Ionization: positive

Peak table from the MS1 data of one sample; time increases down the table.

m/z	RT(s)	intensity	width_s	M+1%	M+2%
727.647	249	1.9e4	3	-	-
903.058	249	1.9e4	3	64	85
718.843	249	1.9e4	3	-	-
606.206	249	1.7e4	3	-	-
598.871	249	1.4e4	2	83	-
728.242	249	1.4e4	3	-	-
726.861	249	1.2e4	3	-	-
599.699	249	1.1e4	2	-	-
714.445	249	9.7e3	2	-	-
722.850	249	9.6e3	2	-	-
612.200	249	8.8e3	2	-	-
723.055	249	8.8e3	2	-	-
611.707	249	8.3e3	2	131	-
723.445	249	8.2e3	3	-	-
609.874	249	2.5e4	2	76	-
727.049	249	2.4e4	2	-	-
616.060	249	2.3e4	3	-	-
617.376	249	2.3e4	3	-	-
718.241	249	2.2e4	3	-	-
735.462	249	2.1e4	3	-	-
612.718	249	2.1e4	2	71	-
735.853	249	1.9e4	3	-	-
726.055	249	1.9e4	3	-	-
736.452	249	1.8e4	3	46	-
914.065	249	1.7e4	2	178	-
904.299	249	1.6e4	2	134	-
617.541	249	1.4e4	2	-	-
610.701	249	1.2e4	2	-	-
606.375	249	1.2e4	2	-	-
737.047	249	1.2e4	2	-	-
612.560	249	1.2e4	2	127	-
737.247	249	1.0e4	2	-	-
613.208	249	8.8e3	2	174	-
613.377	249	8.4e3	2	98	-
736.659	249	7.7e3	1	-	-
603.697	249	6.6e3	2	-	-
749.464	249	6.2e3	2	-	-
925.578	249	2.7e4	3	-	-
925.324	249	2.7e4	2	73	-
744.859	249	2.5e4	3	-	-
615.389	249	2.4e4	3	-	-
624.546	249	2.4e4	2	59	-
745.057	249	2.3e4	3	-	-
915.555	249	2.1e4	3	71	-
744.268	249	2.1e4	3	-	-
620.226	249	1.9e4	2	-	-
926.563	249	1.9e4	2	69	-
744.662	249	1.7e4	3	-	-
734.861	249	1.7e4	3	-	-
613.712	249	1.5e4	2	-	-
745.260	249	1.5e4	3	-	-
743.668	249	1.5e4	2	-	-
754.061	249	1.4e4	3	-	-
735.665	249	1.3e4	2	-	-
926.315	249	1.3e4	2	131	-
745.853	249	1.2e4	2	-	-
736.847	249	1.1e4	2	-	-
621.215	249	1.1e4	3	71	-
618.205	249	9.8e3	2	-	-
626.714	249	9.5e3	2	-	-
272.933	249	9.3e3	32	-	-
746.052	249	8.9e3	1	-	-
619.706	249	8.5e3	2	-	-
916.797	249	8.2e3	2	-	-
740.460	249	8.0e3	2	-	-
544.336	249	7.8e3	2	-	-
745.651	249	7.6e3	2	-	-
740.662	249	7.5e3	1	-	-
531.616	249	6.7e3	2	-	-
731.654	249	6.6e3	2	-	-
752.870	250	2.7e4	3	-	-
752.670	250	2.6e4	2	-	-
936.332	250	2.5e4	3	69	-
753.662	250	2.4e4	3	-	-
936.580	250	2.4e4	3	66	-
753.863	250	2.2e4	3	-	-
628.221	250	1.6e4	3	40	-
620.713	250	1.5e4	2	73	-
925.069	250	1.4e4	2	78	93
936.076	250	1.2e4	2	78	95
943.973	250	9.8e3	2	-	-
763.462	250	9.5e3	2	-	-
754.654	250	9.5e3	2	-	-
620.564	250	9.5e3	2	-	-
634.217	250	9.4e3	2	-	-
943.723	250	9.3e3	2	69	-
744.468	250	9.3e3	2	-	-
537.191	250	9.3e3	2	-	-
543.771	250	8.9e3	1	-	-
745.459	250	7.7e3	2	-	-
628.386	250	7.6e3	2	-	-
754.262	250	7.6e3	2	-	-
544.194	250	7.3e3	2	-	-
635.392	250	7.2e3	3	147	-
542.916	250	6.8e3	2	-	-
596.362	250	5.6e3	2	-	-
638.231	250	2.7e4	3	130	-
761.474	250	2.5e4	3	-	-
630.070	250	2.4e4	3	164	-
761.676	250	2.4e4	3	-	-
771.410	250	2.2e4	2	76	-
639.225	250	2.2e4	3	-	-
762.468	250	2.1e4	3	-	-
762.670	250	2.1e4	3	43	-
947.335	250	2.0e4	2	73	-
753.072	250	1.8e4	3	-	-
639.392	250	1.8e4	3	-	-
761.880	250	1.8e4	2	-	-
753.465	250	1.6e4	3	-	-
637.405	250	1.6e4	2	125	-
549.774	250	1.5e4	2	-	-
627.566	250	1.5e4	3	57	-
634.732	250	1.4e4	2	72	-
770.681	250	1.4e4	2	-	-
762.271	250	1.3e4	3	-	-
752.473	250	1.3e4	3	-	-
762.873	250	1.2e4	2	-	-
543.487	250	1.1e4	2	-	-
761.273	250	1.1e4	2	-	-
947.087	250	1.1e4	2	185	-
550.626	250	1.0e4	2	-	-
627.730	250	1.0e4	3	-	-
632.714	250	9.6e3	2	63	-
550.481	250	9.0e3	2	-	-
754.858	250	9.0e3	2	-	-
549.630	250	8.2e3	2	-	-
550.060	250	8.0e3	2	-	-
754.455	250	7.7e3	2	-	-
544.051	250	6.8e3	1	-	-
648.726	250	6.8e3	2	102	-
639.720	250	6.7e3	1	110	-
763.072	250	6.4e3	1	-	-
770.284	250	2.0e4	3	-	-
958.344	250	2.0e4	2	63	-
646.727	250	1.8e4	2	50	-
958.592	250	1.8e4	2	-	-
644.742	250	1.8e4	2	190	-
770.480	250	1.7e4	3	-	-
646.562	250	1.5e4	3	59	-
562.498	250	1.5e4	3	-	-
969.601	250	1.3e4	2	-	-
556.064	250	1.3e4	3	-	-
959.582	250	1.3e4	3	76	-
634.724	250	1.3e4	3	-	-
549.919	250	1.3e4	3	-	-
639.559	250	1.1e4	2	-	-
948.326	250	1.1e4	2	137	-
556.918	250	1.0e4	3	-	-
556.774	250	1.0e4	2	-	-
649.581	250	9.1e3	2	-	-
555.499	250	8.9e3	2	-	-
770.883	250	8.9e3	2	-	-
770.084	250	8.6e3	3	-	-
772.467	250	8.6e3	1	-	-
635.555	250	7.9e3	2	-	-
553.773	250	7.5e3	2	-	-
549.068	250	7.3e3	2	-	-
642.895	250	6.9e3	2	-	-
562.782	250	6.6e3	2	-	-
557.056	250	5.5e3	2	-	-
562.081	250	5.0e3	1	-	-
652.247	251	2.4e4	3	88	-
770.488	251	1.9e4	3	-	-
645.569	251	1.9e4	2	158	-
779.087	251	1.7e4	2	77	-
779.289	251	1.7e4	2	-	-
771.274	251	1.6e4	3	42	-
652.083	251	1.5e4	2	174	-
780.279	251	1.4e4	2	-	-
969.344	251	1.3e4	3	87	-
779.487	251	1.3e4	2	-	-
562.352	251	1.3e4	2	54	-
970.590	251	1.2e4	2	70	-
980.352	251	1.2e4	2	78	-
561.789	251	1.1e4	2	-	-
556.205	251	1.1e4	2	-	-
569.353	251	1.1e4	2	-	-
789.081	251	1.0e4	3	-	-
569.498	251	9.7e3	2	-	-
556.348	251	9.5e3	2	-	-
562.638	251	9.4e3	2	-	-
561.645	251	9.0e3	2	-	-
779.885	251	9.0e3	2	-	-
561.934	251	8.8e3	2	-	-
562.208	251	8.8e3	2	-	-
981.594	251	8.5e3	2	75	-
562.921	251	7.7e3	2	-	-
650.229	251	7.6e3	2	-	-
649.406	251	7.2e3	2	122	-
555.354	251	7.0e3	2	-	-
559.917	251	6.5e3	2	-	-
970.100	251	6.5e3	2	-	-
555.642	251	5.8e3	2	-	-
788.495	251	5.4e3	2	-	-
559.775	251	5.0e3	2	-	-
667.747	251	1.9e4	2	76	-
660.410	251	1.9e4	3	80	-
667.915	251	1.8e4	3	-	-
652.906	251	1.6e4	3	163	-
568.786	251	1.6e4	2	-	-
787.893	251	1.5e4	2	-	-
660.244	251	1.5e4	2	133	-
653.901	251	1.4e4	2	59	-
574.931	251	1.4e4	3	-	-
788.090	251	1.3e4	3	-	-
980.605	251	1.3e4	2	-	-
661.237	251	1.2e4	2	64	-
796.699	251	1.2e4	2	-	-
660.086	251	1.2e4	2	-	-
567.936	251	1.1e4	2	-	-
788.884	251	1.1e4	2	-	-
780.479	251	1.0e4	2	-	-
788.294	251	9.6e3	2	-	-
789.284	251	9.5e3	2	-	-
656.908	251	9.3e3	3	-	-
568.503	251	8.8e3	2	-	-
992.851	251	8.6e3	2	-	-
563.062	251	8.5e3	2	-	-
797.096	251	8.5e3	2	-	-
659.413	251	8.4e3	2	-	-
575.924	251	8.2e3	2	-	-
563.206	251	8.0e3	2	-	-
778.890	251	7.9e3	2	-	-
656.741	251	7.5e3	2	-	-
572.638	251	7.5e3	2	-	-
578.786	251	7.4e3	2	-	-
568.228	251	6.9e3	2	-	-
569.635	251	6.7e3	2	-	-
657.736	251	6.1e3	2	-	-
574.083	251	5.8e3	2	-	-
980.107	251	5.4e3	2	-	-
574.652	251	5.1e3	2	-	-
659.751	251	2.2e4	2	-	-
659.586	251	2.1e4	3	65	-
667.091	251	1.8e4	3	58	-
666.922	251	1.5e4	2	81	-
575.076	251	1.5e4	3	-	-
581.366	251	1.2e4	2	-	-
796.898	251	1.2e4	2	-	-
575.639	251	1.1e4	2	-	-
568.930	251	1.1e4	3	-	-
575.785	251	1.0e4	3	-	-
581.221	251	1.0e4	2	-	-
580.658	251	1.0e4	2	-	-
581.505	251	1.0e4	2	-	-
991.360	251	1.0e4	2	78	-
568.083	251	1.0e4	3	-	-
797.889	251	1.0e4	2	-	-
575.216	251	1.0e4	2	-	-
574.793	251	9.8e3	3	-	-
797.692	251	9.8e3	2	-	-
991.612	251	9.5e3	2	-	-
805.705	251	9.3e3	3	-	-
805.500	251	9.1e3	2	-	-
581.930	251	9.0e3	2	-	-
668.577	251	8.9e3	2	-	-
574.225	251	8.8e3	2	-	-
798.090	251	8.5e3	2	-	-
575.501	251	8.3e3	2	-	-
580.803	251	8.2e3	3	-	-
582.068	251	8.1e3	3	-	-
992.602	251	8.1e3	2	65	-
574.509	251	8.1e3	2	-	-
666.753	251	8.0e3	2	-	-
675.914	251	7.9e3	2	73	-
574.371	251	7.6e3	3	-	-
788.687	251	7.6e3	2	-	-
806.693	251	7.6e3	2	-	-
674.095	251	7.3e3	2	182	-
571.934	251	7.2e3	2	-	-
578.931	251	7.0e3	2	-	-
805.902	251	6.4e3	3	-	-
787.692	251	5.9e3	2	-	-
671.752	251	5.9e3	2	-	-
806.298	251	5.9e3	2	-	-
797.298	251	5.2e3	2	-	-
569.205	251	4.9e3	2	-	-
657.087	251	4.9e3	2	-	-
675.255	252	1.5e4	3	-	-
675.085	252	1.4e4	2	64	-
674.259	252	1.3e4	2	86	-
681.597	252	1.1e4	2	66	-
587.510	252	1.1e4	2	-	-
587.652	252	1.0e4	3	-	-
806.496	252	8.4e3	2	-	-
587.091	252	8.2e3	2	-	-
815.495	252	7.6e3	2	-	-
581.084	252	7.3e3	2	-	-
814.311	252	7.1e3	3	-	-
683.251	252	7.1e3	2	-	-
587.371	252	6.7e3	2	-	-
814.708	252	6.6e3	2	-	-
806.893	252	6.2e3	2	-	-
664.092	252	5.8e3	2	-	-
690.103	252	5.8e3	2	-	-
580.941	252	5.7e3	2	-	-
586.946	252	1.1e4	2	57	-
682.421	252	1.0e4	3	83	-
593.799	252	9.2e3	3	-	-
689.104	252	8.5e3	2	64	-
814.510	252	7.7e3	2	-	-
593.657	252	6.9e3	2	-	-
688.934	252	6.7e3	2	91	-
588.215	252	6.7e3	2	-	-
594.654	252	6.3e3	2	-	-
675.597	252	6.3e3	3	-	-
682.100	252	5.8e3	2	-	-
823.311	252	5.7e3	3	-	-
815.707	252	5.7e3	2	-	-
594.794	252	5.7e3	3	-	-
823.114	252	5.5e3	2	-	-
824.104	252	5.3e3	2	-	-
588.079	252	5.2e3	2	-	-
594.509	252	4.9e3	2	-	-
592.949	252	4.9e3	2	-	-
593.946	252	1.1e4	2	-	-
600.091	252	8.1e3	2	-	-
689.760	252	7.9e3	2	-	-
593.096	252	7.1e3	3	-	-
696.272	252	7.1e3	2	79	-
696.437	252	6.9e3	2	70	-
697.265	252	6.8e3	2	-	-
593.237	252	6.4e3	2	-	-
594.087	252	6.0e3	2	-	-
605.669	252	6.0e3	2	-	-
697.098	252	6.0e3	2	87	-
611.960	252	5.6e3	2	-	-
832.121	252	5.6e3	2	-	-
588.364	252	5.5e3	2	-	-
600.373	252	5.4e3	2	-	-
593.377	252	5.3e3	2	-	-
599.669	252	5.0e3	2	-	-
599.950	252	4.8e3	2	-	-
600.656	252	4.8e3	2	-	-
600.234	253	7.2e3	2	-	-
599.525	253	6.3e3	2	-	-
606.378	253	6.2e3	3	-	-
612.809	253	5.9e3	2	-	-
605.814	253	5.8e3	2	-	-
606.522	253	5.5e3	2	-	-
606.663	253	5.3e3	3	-	-
600.946	253	5.2e3	2	-	-
703.614	253	5.1e3	2	57	-
612.108	253	4.8e3	2	-	-
704.603	253	4.7e3	2	-	-
471.183	253	1.9e4	3	20	-
612.666	253	6.2e3	2	-	-
703.777	253	5.1e3	2	-	-
711.117	253	4.7e3	2	-	-
307.180	255	6.1e3	3	27	-
314.136	255	4.9e3	3	-	-
257.979	256	4.9e3	3	-	-
864.615	256	5.8e3	2	59	-
247.244	256	1.7e4	3	-	-
187.126	257	2.6e4	3	11	6
481.140	257	1.7e4	3	18	-
479.141	257	1.4e4	3	22	-
273.955	257	5.3e3	8	-	-
290.076	257	6.6e3	4	-	-
202.216	258	5.9e3	3	-	-
398.342	258	5.1e3	3	27	-
952.494	259	5.3e3	3	98	-
987.993	259	5.5e3	3	-	-
262.113	259	5.3e3	2	-	-
987.741	259	4.9e3	3	93	-
898.458	259	4.9e3	3	-	-
262.236	261	6.5e3	2	-	-
860.447	264	2.6e4	2	85	-
586.619	264	1.7e4	3	90	-
871.439	264	9.3e3	3	74	-
879.421	264	7.5e3	3	84	-
245.135	264	5.6e3	5	-	-
245.138	264	6.4e3	4	-	-
246.151	265	1.1e4	4	-	-
409.196	265	5.8e3	3	-	-
453.223	266	6.0e3	3	-	-
239.966	267	9.6e3	18	-	-
257.979	267	5.4e3	10	-	-
272.933	268	9.3e3	11	-	-
198.940	271	1.3e4	137	-	-
273.955	271	1.0e4	48	-	-
280.098	271	6.1e3	2	-	-
100.113	271	6.0e3	2	-	-
141.958	271	5.5e3	32	-	-
557.220	274	6.5e3	3	25	-
139.018	275	7.4e3	129	-	-
287.173	276	9.8e3	3	18	-
367.136	277	8.2e3	3	21	-
257.975	277	4.9e3	8	-	-
316.248	278	7.1e3	3	18	-
250.177	279	7.4e3	7	-	-
279.092	280	1.0e4	165	-	-
362.194	280	4.8e3	3	-	-
239.966	281	1.0e4	12	-	-
432.348	281	7.3e3	3	29	-
271.184	282	8.0e3	3	-	-
225.195	283	2.1e4	3	-	-
272.933	285	9.7e3	14	-	-
156.041	286	5.8e3	158	20	-
359.289	287	6.5e3	3	22	-
